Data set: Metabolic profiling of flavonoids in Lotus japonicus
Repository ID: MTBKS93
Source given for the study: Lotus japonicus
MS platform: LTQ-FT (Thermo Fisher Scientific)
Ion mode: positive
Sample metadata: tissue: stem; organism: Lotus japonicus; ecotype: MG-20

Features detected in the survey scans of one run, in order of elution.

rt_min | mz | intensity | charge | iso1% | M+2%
22.83 | 684.767 | 3.0e4 | 2 | 67 | -
22.83 | 271.112 | 2.6e4 | - | - | -
22.83 | 424.644 | 2.2e4 | - | - | -
22.83 | 808.329 | 1.6e4 | - | - | -
22.85 | 534.234 | 7.5e4 | - | - | -
22.85 | 272.616 | 2.6e4 | - | - | -
22.86 | 540.276 | 8.0e4 | 1 | 34 | -
22.86 | 556.204 | 5.3e4 | 2 | 61 | -
22.86 | 261.625 | 2.9e4 | - | - | -
22.86 | 680.770 | 2.7e4 | - | - | -
22.86 | 424.181 | 2.6e4 | - | - | -
22.86 | 554.196 | 2.4e4 | - | - | -
22.86 | 892.383 | 1.8e4 | 1 | 52 | -
22.86 | 336.392 | 1.7e4 | - | - | -
22.86 | 275.105 | 1.5e4 | - | - | -
22.86 | 621.140 | 1.4e4 | - | - | -
22.88 | 555.204 | 8.5e4 | - | - | -
22.88 | 534.736 | 3.7e4 | - | - | -
22.88 | 285.114 | 3.6e4 | - | - | -
22.88 | 561.205 | 1.5e4 | - | - | -
22.88 | 424.147 | 1.4e4 | - | - | -
22.89 | 325.137 | 2.7e4 | - | - | -
22.89 | 272.616 | 2.4e4 | - | - | -
22.89 | 304.641 | 1.9e4 | - | - | -
22.91 | 389.608 | 2.3e4 | - | - | -
22.91 | 803.344 | 2.2e4 | 2 | 95 | -
22.91 | 374.557 | 1.3e4 | 3 | 69 | -
22.92 | 673.787 | 4.5e4 | - | - | -
22.92 | 591.715 | 2.5e4 | - | - | -
22.93 | 811.918 | 2.8e4 | - | - | -
22.94 | 777.207 | 3.0e4 | - | - | -
22.95 | 625.135 | 2.4e4 | - | - | -
22.95 | 277.139 | 1.9e4 | - | - | -
22.95 | 592.217 | 1.6e4 | - | - | -
22.96 | 810.393 | 8.1e4 | - | - | -
22.97 | 376.038 | 5.5e4 | 1 | 24 | -
22.98 | 378.139 | 7.3e4 | 1 | 17 | -
22.98 | 383.095 | 5.5e4 | - | - | -
22.98 | 743.200 | 5.2e4 | 1 | 31 | -
22.98 | 644.216 | 3.4e4 | - | - | -
22.98 | 561.832 | 2.9e4 | - | - | -
22.98 | 461.155 | 1.6e4 | - | - | -
23.00 | 639.260 | 1.5e4 | - | - | -
23.01 | 379.041 | 3.9e4 | - | - | -
23.01 | 266.232 | 2.4e4 | - | - | -
23.03 | 249.206 | 2.9e4 | - | - | -
23.04 | 1140.612 | 2.1e4 | - | - | -
23.05 | 411.663 | 1.6e4 | - | - | -
23.06 | 441.208 | 4.1e4 | 1 | 19 | -
23.09 | 810.398 | 7.7e4 | - | - | -
23.09 | 816.984 | 4.3e4 | 1 | 35 | 55
23.09 | 611.287 | 2.0e4 | - | - | -
23.09 | 812.990 | 1.8e4 | - | - | -
23.09 | 260.113 | 1.6e4 | - | - | -
23.10 | 610.276 | 6.6e4 | - | - | -
23.11 | 249.206 | 3.3e4 | - | - | -
23.11 | 266.232 | 2.8e4 | - | - | -
23.12 | 446.163 | 1.8e4 | - | - | -
23.12 | 376.038 | 4.5e4 | - | - | -
23.12 | 375.092 | 1.9e4 | - | - | -
23.14 | 815.991 | 1.4e4 | - | - | -
23.16 | 277.139 | 1.6e4 | - | - | -
23.18 | 478.983 | 1.7e4 | - | - | -
23.20 | 260.113 | 1.7e4 | - | - | -
23.23 | 379.039 | 2.6e4 | - | - | -
23.25 | 1101.655 | 1.8e4 | - | - | -
23.25 | 277.139 | 1.7e4 | - | - | -
23.26 | 551.852 | 1.7e4 | - | - | -
23.27 | 378.035 | 4.6e4 | - | - | -
23.27 | 562.843 | 1.4e4 | - | - | -
23.27 | 380.032 | 4.2e4 | - | - | -
23.28 | 249.206 | 3.1e4 | - | - | -
23.28 | 266.232 | 3.0e4 | - | - | -
23.28 | 271.188 | 1.7e4 | - | - | -
23.29 | 540.946 | 1.5e4 | - | - | -
23.30 | 260.113 | 1.4e4 | - | - | -
23.32 | 284.109 | 6.0e4 | - | - | -
23.32 | 480.983 | 1.4e4 | - | - | -
23.33 | 550.848 | 1.9e4 | - | - | -
23.35 | 277.140 | 6.9e4 | - | - | -
23.35 | 282.094 | 3.5e4 | - | - | -
23.35 | 816.955 | 2.8e4 | - | - | -
23.36 | 378.035 | 4.6e4 | - | - | -
23.37 | 1140.614 | 2.9e4 | - | - | -
23.39 | 1127.690 | 1.5e4 | - | - | -
23.40 | 1139.614 | 3.5e4 | - | - | -
23.41 | 266.232 | 3.6e4 | - | - | -
23.41 | 260.113 | 1.4e4 | - | - | -
23.42 | 249.206 | 3.0e4 | - | - | -
23.43 | 480.983 | 1.8e4 | - | - | -
23.44 | 279.155 | 2.1e4 | - | - | -
23.44 | 271.188 | 1.7e4 | - | - | -
23.45 | 378.035 | 4.8e4 | - | - | -
23.48 | 570.338 | 1.7e4 | - | - | -
23.49 | 1140.605 | 2.5e4 | - | - | -
23.53 | 378.035 | 5.2e4 | - | - | -
23.53 | 376.038 | 5.1e4 | - | - | -
23.53 | 260.113 | 1.4e4 | - | - | -
23.55 | 416.152 | 2.4e4 | - | - | -
23.56 | 411.197 | 3.7e4 | 1 | 20 | -
23.57 | 601.193 | 6.2e4 | - | - | -
23.58 | 596.255 | 5.9e4 | 1 | 24 | -
23.58 | 249.206 | 3.9e4 | - | - | -
23.58 | 601.210 | 3.1e4 | - | - | -
23.58 | 1101.655 | 2.0e4 | - | - | -
23.59 | 271.188 | 2.0e4 | - | - | -
23.59 | 559.362 | 1.6e4 | - | - | -
23.59 | 279.155 | 1.5e4 | - | - | -
23.60 | 810.388 | 5.3e4 | - | - | -
23.65 | 411.198 | 3.8e4 | - | - | -
23.67 | 271.188 | 1.6e4 | - | - | -
23.68 | 1139.600 | 4.2e4 | - | - | -
23.73 | 260.113 | 1.4e4 | - | - | -
23.75 | 378.035 | 4.4e4 | - | - | -
23.75 | 249.206 | 3.1e4 | - | - | -
23.76 | 810.387 | 5.6e4 | - | - | -
23.77 | 266.232 | 3.3e4 | 1 | 14 | -
23.77 | 271.188 | 1.7e4 | - | - | -
23.81 | 376.038 | 5.6e4 | - | - | -
23.81 | 378.035 | 5.5e4 | - | - | -
23.86 | 249.206 | 3.3e4 | - | - | -
23.95 | 562.843 | 1.5e4 | - | - | -
23.96 | 610.267 | 6.3e4 | - | - | -
23.97 | 271.188 | 1.7e4 | - | - | -
23.98 | 207.158 | 7.8e4 | - | - | -
23.99 | 266.232 | 3.1e4 | - | - | -
23.99 | 1101.655 | 2.1e4 | - | - | -
24.00 | 249.206 | 3.2e4 | - | - | -
24.00 | 277.139 | 1.4e4 | - | - | -
24.00 | 260.113 | 1.4e4 | - | - | -
24.02 | 791.016 | 1.9e4 | - | - | -
24.03 | 1140.604 | 2.2e4 | - | - | -
24.08 | 266.232 | 3.3e4 | - | - | -
24.11 | 378.035 | 4.5e4 | - | - | -
24.13 | 376.038 | 4.7e4 | - | - | -
24.13 | 266.232 | 2.8e4 | - | - | -
24.13 | 260.113 | 1.4e4 | - | - | -
24.15 | 610.270 | 4.7e4 | - | - | -
24.15 | 480.985 | 2.1e4 | - | - | -
24.17 | 1101.655 | 1.7e4 | - | - | -
24.22 | 378.035 | 4.6e4 | - | - | -
24.23 | 377.039 | 2.8e4 | - | - | -
24.24 | 266.232 | 3.6e4 | - | - | -
24.24 | 550.848 | 1.7e4 | - | - | -
24.26 | 279.156 | 2.9e4 | - | - | -
24.27 | 380.032 | 1.6e4 | - | - | -
24.28 | 379.038 | 3.1e4 | - | - | -
24.28 | 376.038 | 4.9e4 | - | - | -
24.30 | 550.848 | 1.7e4 | - | - | -
24.31 | 1139.614 | 3.0e4 | - | - | -
24.33 | 266.232 | 3.2e4 | - | - | -
24.34 | 279.156 | 4.1e4 | - | - | -
24.34 | 611.287 | 2.1e4 | - | - | -
24.36 | 550.848 | 1.8e4 | - | - | -
24.38 | 249.206 | 3.4e4 | 1 | 16 | -
24.41 | 271.188 | 1.5e4 | - | - | -
24.42 | 380.032 | 1.5e4 | - | - | -
24.44 | 559.362 | 1.7e4 | 1 | 27 | -
24.49 | 266.232 | 3.3e4 | 1 | 12 | -
24.49 | 550.848 | 1.8e4 | - | - | -
24.50 | 376.038 | 5.5e4 | - | - | -
24.50 | 378.035 | 4.8e4 | - | - | -
24.50 | 271.188 | 1.8e4 | - | - | -
24.53 | 812.990 | 1.6e4 | - | - | -
24.55 | 249.206 | 3.6e4 | - | - | -
24.57 | 380.032 | 3.2e4 | - | - | -
24.57 | 413.139 | 2.4e4 | - | - | -
24.60 | 378.035 | 5.0e4 | - | - | -
24.60 | 1101.655 | 2.0e4 | - | - | -
24.61 | 478.984 | 2.4e4 | - | - | -
24.64 | 266.232 | 2.7e4 | - | - | -
24.66 | 376.038 | 5.1e4 | - | - | -
24.66 | 378.035 | 4.8e4 | - | - | -
24.66 | 249.206 | 3.7e4 | - | - | -
24.71 | 249.206 | 3.6e4 | 1 | 24 | -
24.72 | 271.188 | 1.8e4 | - | - | -
24.78 | 266.232 | 3.1e4 | - | - | -
24.78 | 550.848 | 1.6e4 | 1 | 46 | -
24.78 | 260.111 | 5.4e4 | - | - | -
24.78 | 436.145 | 5.1e4 | - | - | -
24.80 | 205.097 | 6.5e4 | - | - | -
24.82 | 249.206 | 2.7e4 | - | - | -
24.82 | 271.188 | 1.4e4 | - | - | -
24.83 | 570.325 | 1.6e4 | - | - | -
24.83 | 441.100 | 4.4e4 | - | - | -
24.85 | 409.187 | 4.7e4 | 1 | 28 | -
24.85 | 1305.784 | 3.6e4 | 1 | 108 | 46
24.85 | 609.192 | 3.2e4 | 1 | 25 | -
24.85 | 311.604 | 2.8e4 | 2 | 23 | -
24.85 | 1141.656 | 2.0e4 | - | - | -
24.85 | 457.074 | 1.5e4 | - | - | -
24.85 | 311.603 | 1.4e4 | 2 | 45 | -
24.85 | 815.991 | 1.3e4 | - | - | -
24.86 | 380.032 | 5.2e4 | - | - | -
24.86 | 419.118 | 1.8e4 | - | - | -
24.86 | 550.848 | 1.5e4 | - | - | -
24.88 | 453.296 | 2.5e4 | 1 | 25 | -
24.91 | 1139.650 | 7.8e4 | 1 | 75 | -
24.91 | 266.232 | 2.8e4 | - | - | -
24.91 | 448.194 | 2.5e4 | - | - | -
